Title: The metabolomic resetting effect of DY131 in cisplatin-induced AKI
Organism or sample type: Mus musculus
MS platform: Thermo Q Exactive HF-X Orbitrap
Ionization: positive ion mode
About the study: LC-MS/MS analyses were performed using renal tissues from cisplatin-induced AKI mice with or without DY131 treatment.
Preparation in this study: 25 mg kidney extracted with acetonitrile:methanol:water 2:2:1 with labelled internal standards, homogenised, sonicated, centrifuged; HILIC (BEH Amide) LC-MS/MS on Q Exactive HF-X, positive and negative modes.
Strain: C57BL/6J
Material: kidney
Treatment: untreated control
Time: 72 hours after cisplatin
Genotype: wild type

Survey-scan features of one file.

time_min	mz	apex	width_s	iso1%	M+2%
0.54	445.4	3.3e5	4	-	-
0.54	335.0	2.3e5	3	-	-
0.54	341.3	2.1e5	4	-	-
0.54	634.6	1.7e5	4	-	-
0.54	381.3	1.3e5	7	-	-
0.54	165.1	1.0e5	5	-	-
0.54	753.5	6.7e4	6	-	-
0.54	599.5	5.1e4	4	-	-
0.54	575.5	4.5e4	4	-	-
0.56	620.6	3.7e5	3	-	-
0.56	383.3	2.4e5	5	-	-
0.56	626.5	2.3e5	5	-	-
0.56	340.2	2.2e5	3	-	-
0.56	161.1	1.3e5	4	-	-
0.56	427.4	1.0e5	4	-	-
0.56	273.2	7.4e4	5	-	-
0.56	215.2	5.5e4	5	-	-
0.57	350.3	3.0e5	4	-	-
0.57	418.2	2.9e5	5	18	-
0.57	133.1	2.4e5	5	-	-
0.57	209.2	2.2e5	4	20	-
0.57	644.6	1.8e5	5	-	-
0.57	153.1	1.7e5	5	-	-
0.57	106.1	1.6e5	7	-	-
0.57	158.1	1.6e5	5	-	-
0.57	336.3	1.5e5	4	-	-
0.57	173.1	9.4e4	5	-	-
0.57	107.1	9.1e4	5	-	-
0.57	163.1	8.6e4	5	-	-
0.57	189.1	6.5e4	6	-	-
0.57	81.1	5.1e4	5	-	-
0.59	109.1	3.6e5	5	-	-
0.59	403.2	2.8e5	3	-	-
0.59	373.1	2.1e5	6	-	-
0.59	421.4	2.0e5	4	-	-
0.59	142.1	1.9e5	5	-	-
0.59	170.1	1.9e5	5	-	-
0.59	115.0	1.8e5	4	-	-
0.59	188.1	1.8e5	4	-	-
0.59	230.1	1.3e5	4	-	-
0.59	846.6	1.2e5	3	-	-
0.59	99.1	1.0e5	7	-	-
0.59	159.1	7.9e4	5	-	-
0.59	93.1	6.0e4	5	-	-
0.59	592.5	4.7e4	5	-	-
0.59	239.1	4.0e4	6	-	-
0.60	91.1	3.2e5	8	-	-
0.60	95.1	1.8e5	5	-	-
0.60	325.3	1.6e5	4	-	-
0.62	311.3	2.6e5	4	-	-
0.62	269.2	1.8e5	5	-	-
0.62	193.2	1.7e5	5	-	-
0.63	623.5	3.4e5	5	-	-
0.63	191.1	3.2e5	6	-	-
0.63	217.2	2.0e5	6	-	-
0.66	76.5	9.3e4	6	-	-
0.68	725.5	3.3e5	9	-	-
0.68	747.6	2.4e5	9	-	-
0.72	274.3	8.7e4	5	-	-
0.75	85.1	8.4e4	5	-	-
0.77	80.0	4.2e4	4	-	-
0.78	337.3	3.7e5	4	-	-
0.78	196.1	2.9e5	5	-	-
0.78	189.1	2.4e5	5	-	-
0.78	339.3	1.7e5	4	-	-
0.78	137.1	1.2e5	14	-	-
0.78	207.2	7.7e4	15	-	-
0.80	191.1	2.3e5	5	-	-
0.81	140.1	3.2e5	11	-	-
0.81	148.0	2.2e5	12	-	-
0.81	84.1	1.2e5	7	-	-
0.81	153.1	9.4e4	14	-	-
0.81	89.1	9.3e4	6	-	-
0.81	110.1	6.7e4	9	-	-
0.83	199.1	8.5e4	12	-	-
0.83	181.1	7.0e4	15	-	-
0.83	155.1	6.6e4	13	-	-
0.84	116.1	2.9e5	5	-	-
0.84	85.1	1.4e5	12	-	-
0.84	212.2	1.3e5	5	-	-
0.84	141.1	9.2e4	14	-	-
0.86	233.1	2.6e5	5	-	-
0.86	158.1	2.2e5	9	-	-
0.86	202.0	5.7e4	5	-	-
0.86	209.2	4.4e4	14	-	-
0.87	253.1	1.3e5	4	-	-
0.89	142.1	9.8e4	13	-	-
0.90	752.6	1.2e5	5	-	-
0.90	168.1	7.9e4	6	-	-
0.92	74.1	3.2e5	19	-	-
0.92	100.1	2.6e5	6	-	-
0.92	738.5	1.4e5	12	-	-
0.93	745.6	1.7e5	9	-	-
0.93	81.1	1.5e5	13	-	-
0.93	718.6	8.0e4	6	-	-
0.95	304.3	1.1e5	8	-	-
0.96	157.1	3.4e5	5	-	-
0.96	89.1	2.7e5	9	-	-
0.98	282.3	1.7e5	3	-	-
0.99	599.5	2.8e5	9	-	-
